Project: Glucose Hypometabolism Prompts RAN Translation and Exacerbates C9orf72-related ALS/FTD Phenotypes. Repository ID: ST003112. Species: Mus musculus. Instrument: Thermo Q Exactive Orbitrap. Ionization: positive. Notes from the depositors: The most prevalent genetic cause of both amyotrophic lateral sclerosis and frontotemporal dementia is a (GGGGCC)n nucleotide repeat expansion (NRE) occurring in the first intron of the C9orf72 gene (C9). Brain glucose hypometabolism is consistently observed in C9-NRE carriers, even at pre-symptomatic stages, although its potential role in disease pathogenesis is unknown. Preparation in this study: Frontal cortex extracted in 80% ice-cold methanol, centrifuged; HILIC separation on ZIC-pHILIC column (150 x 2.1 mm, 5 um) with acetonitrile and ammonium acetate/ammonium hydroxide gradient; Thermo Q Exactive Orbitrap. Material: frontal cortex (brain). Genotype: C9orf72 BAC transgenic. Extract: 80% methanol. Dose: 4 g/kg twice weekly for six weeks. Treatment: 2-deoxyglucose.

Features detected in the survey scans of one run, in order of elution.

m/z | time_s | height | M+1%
183.112 | 342 | 3.3e4 | -
168.101 | 342 | 3.2e4 | -
291.044 | 342 | 3.1e4 | -
440.069 | 342 | 3.1e4 | -
841.519 | 342 | 2.9e4 | -
377.183 | 342 | 2.8e4 | -
279.130 | 343 | 7.9e4 | -
146.122 | 343 | 7.5e4 | -
262.981 | 343 | 4.8e4 | -
243.144 | 343 | 4.7e4 | -
753.969 | 343 | 4.0e4 | -
820.008 | 343 | 3.5e4 | -
327.169 | 343 | 3.1e4 | -
165.137 | 343 | 2.8e4 | -
148.042 | 344 | 1.1e5 | -
206.991 | 344 | 5.7e4 | -
438.072 | 344 | 3.2e4 | -
97.039 | 344 | 2.8e4 | -
685.201 | 344 | 2.7e4 | -
166.072 | 346 | 2.9e5 | 8
188.106 | 346 | 4.0e4 | -
159.091 | 346 | 3.8e4 | -
215.117 | 346 | 3.7e4 | -
246.148 | 346 | 3.3e4 | -
268.190 | 346 | 3.1e4 | -
176.037 | 346 | 3.0e4 | -
175.111 | 346 | 3.0e4 | -
322.909 | 346 | 2.9e4 | -
192.101 | 346 | 2.8e4 | -
106.065 | 346 | 2.5e4 | -
130.122 | 347 | 3.7e5 | 10
146.980 | 347 | 1.9e5 | -
372.317 | 347 | 1.1e5 | -
189.138 | 347 | 3.1e4 | -
136.021 | 348 | 7.0e4 | -
248.163 | 348 | 4.5e4 | -
198.168 | 350 | 5.0e4 | -
284.170 | 350 | 2.7e4 | -
240.120 | 350 | 2.5e4 | -
208.096 | 351 | 7.3e4 | -
186.148 | 351 | 4.7e4 | -
308.196 | 351 | 4.4e4 | -
153.102 | 351 | 3.4e4 | -
302.174 | 351 | 2.5e4 | -
366.151 | 352 | 1.4e5 | -
159.065 | 352 | 5.0e4 | -
153.138 | 352 | 4.8e4 | -
381.161 | 352 | 4.0e4 | -
171.076 | 352 | 3.3e4 | -
759.218 | 352 | 2.7e4 | -
294.143 | 352 | 2.6e4 | -
186.112 | 352 | 2.5e4 | -
325.153 | 354 | 1.0e5 | -
134.081 | 354 | 6.9e4 | -
268.117 | 354 | 6.2e4 | -
339.140 | 354 | 3.8e4 | -
311.021 | 354 | 3.6e4 | -
470.990 | 354 | 2.8e4 | -
218.118 | 354 | 2.7e4 | -
85.028 | 354 | 2.5e4 | -
144.982 | 355 | 4.1e5 | -
216.170 | 355 | 1.5e5 | -
493.279 | 355 | 1.3e5 | 36
148.112 | 355 | 1.1e5 | -
126.091 | 355 | 9.5e4 | -
384.070 | 355 | 9.4e4 | -
200.106 | 355 | 5.6e4 | -
147.076 | 355 | 3.5e4 | -
228.195 | 355 | 3.5e4 | -
253.092 | 355 | 3.5e4 | -
323.137 | 355 | 3.5e4 | -
172.096 | 355 | 3.5e4 | -
204.122 | 355 | 3.0e4 | -
84.044 | 355 | 2.9e4 | -
100.039 | 355 | 2.9e4 | -
196.107 | 356 | 2.3e5 | 10
275.074 | 356 | 1.2e5 | -
226.081 | 356 | 8.0e4 | -
311.145 | 356 | 6.6e4 | -
771.160 | 356 | 6.0e4 | -
305.013 | 356 | 5.8e4 | -
169.097 | 356 | 4.5e4 | -
421.057 | 356 | 3.7e4 | -
154.122 | 356 | 3.6e4 | -
349.060 | 356 | 3.4e4 | -
181.133 | 356 | 3.3e4 | -
258.094 | 356 | 3.2e4 | -
156.101 | 356 | 3.2e4 | -
160.169 | 356 | 3.1e4 | -
326.206 | 356 | 2.6e4 | -
125.071 | 357 | 3.5e5 | 9
289.039 | 357 | 2.4e5 | 15
479.190 | 357 | 1.3e5 | 23
371.031 | 357 | 8.3e4 | -
533.109 | 357 | 5.9e4 | -
232.061 | 357 | 4.8e4 | -
227.085 | 357 | 4.2e4 | -
190.179 | 357 | 4.2e4 | -
162.076 | 357 | 3.4e4 | -
184.107 | 357 | 3.4e4 | -
170.081 | 357 | 3.3e4 | -
267.057 | 357 | 3.1e4 | -
568.118 | 357 | 2.8e4 | -
181.052 | 357 | 2.6e4 | -
340.135 | 359 | 3.6e5 | 13
148.096 | 359 | 2.1e5 | -
270.147 | 359 | 1.1e5 | -
268.131 | 359 | 9.5e4 | -
210.079 | 359 | 5.9e4 | -
443.039 | 359 | 5.4e4 | -
255.133 | 359 | 4.8e4 | -
113.034 | 359 | 4.8e4 | -
245.076 | 359 | 4.5e4 | -
175.118 | 359 | 4.3e4 | -
555.090 | 359 | 4.3e4 | -
400.243 | 359 | 4.2e4 | -
357.212 | 359 | 3.9e4 | -
405.198 | 359 | 3.0e4 | -
231.133 | 359 | 2.8e4 | -
193.133 | 359 | 2.7e4 | -
477.174 | 359 | 2.6e4 | -
159.027 | 360 | 3.9e5 | -
250.050 | 360 | 2.4e5 | -
190.107 | 360 | 6.8e4 | -
242.151 | 360 | 4.0e4 | -
362.206 | 360 | 3.8e4 | -
275.102 | 360 | 3.0e4 | -
478.145 | 360 | 2.5e4 | -
189.123 | 361 | 2.3e5 | -
247.110 | 361 | 2.0e5 | 9
368.136 | 361 | 1.0e5 | -
367.091 | 361 | 5.3e4 | -
132.076 | 361 | 4.8e4 | -
325.016 | 361 | 4.7e4 | -
316.186 | 361 | 4.1e4 | -
122.081 | 361 | 3.0e4 | -
343.043 | 361 | 2.7e4 | -
367.139 | 361 | 2.7e4 | -
261.120 | 361 | 2.6e4 | -
298.114 | 362 | 1.2e5 | 15
103.086 | 362 | 6.9e4 | -
155.053 | 362 | 6.1e4 | -
310.174 | 362 | 4.6e4 | -
109.076 | 362 | 3.6e4 | -
259.095 | 362 | 3.6e4 | -
322.106 | 362 | 3.0e4 | -
257.148 | 362 | 2.8e4 | -
241.164 | 362 | 2.7e4 | -
215.069 | 364 | 2.0e5 | -
291.043 | 364 | 1.0e5 | -
132.065 | 364 | 6.6e4 | -
174.112 | 364 | 5.9e4 | -
231.043 | 364 | 4.9e4 | -
314.105 | 364 | 4.2e4 | -
126.102 | 364 | 3.3e4 | -
354.172 | 364 | 2.9e4 | -
234.133 | 364 | 2.9e4 | -
187.107 | 364 | 2.8e4 | -
334.142 | 365 | 8.8e4 | -
320.095 | 365 | 5.7e4 | -
214.073 | 365 | 4.8e4 | -
127.050 | 365 | 3.8e4 | -
134.117 | 365 | 2.6e4 | -
215.138 | 366 | 2.7e5 | 12
210.114 | 366 | 1.5e5 | -
189.073 | 366 | 8.6e4 | -
315.102 | 366 | 7.6e4 | -
351.173 | 366 | 7.0e4 | -
176.164 | 366 | 6.8e4 | -
176.128 | 366 | 4.7e4 | -
293.120 | 366 | 4.7e4 | -
269.062 | 366 | 4.7e4 | -
143.117 | 366 | 4.4e4 | -
413.123 | 366 | 4.3e4 | -
194.084 | 366 | 3.9e4 | -
197.103 | 366 | 3.8e4 | -
172.052 | 366 | 3.7e4 | -
308.153 | 366 | 3.6e4 | -
350.176 | 366 | 3.3e4 | -
237.051 | 366 | 3.0e4 | -
325.161 | 366 | 2.5e4 | -
121.039 | 367 | 3.6e5 | 7
250.104 | 367 | 3.6e5 | 12
309.150 | 367 | 2.7e5 | -
404.141 | 367 | 1.6e5 | 20
314.087 | 367 | 1.4e5 | -
137.064 | 367 | 8.3e4 | -
414.119 | 367 | 6.8e4 | -
89.071 | 367 | 5.1e4 | -
193.087 | 367 | 4.6e4 | -
410.179 | 367 | 4.3e4 | -
156.076 | 367 | 4.2e4 | -
193.100 | 367 | 4.1e4 | -
253.117 | 367 | 2.5e4 | -
238.104 | 369 | 4.8e5 | 10
164.107 | 369 | 2.8e5 | 8
240.108 | 369 | 2.3e5 | 12
232.048 | 369 | 1.2e5 | -
146.153 | 369 | 7.9e4 | -
174.091 | 369 | 7.8e4 | -
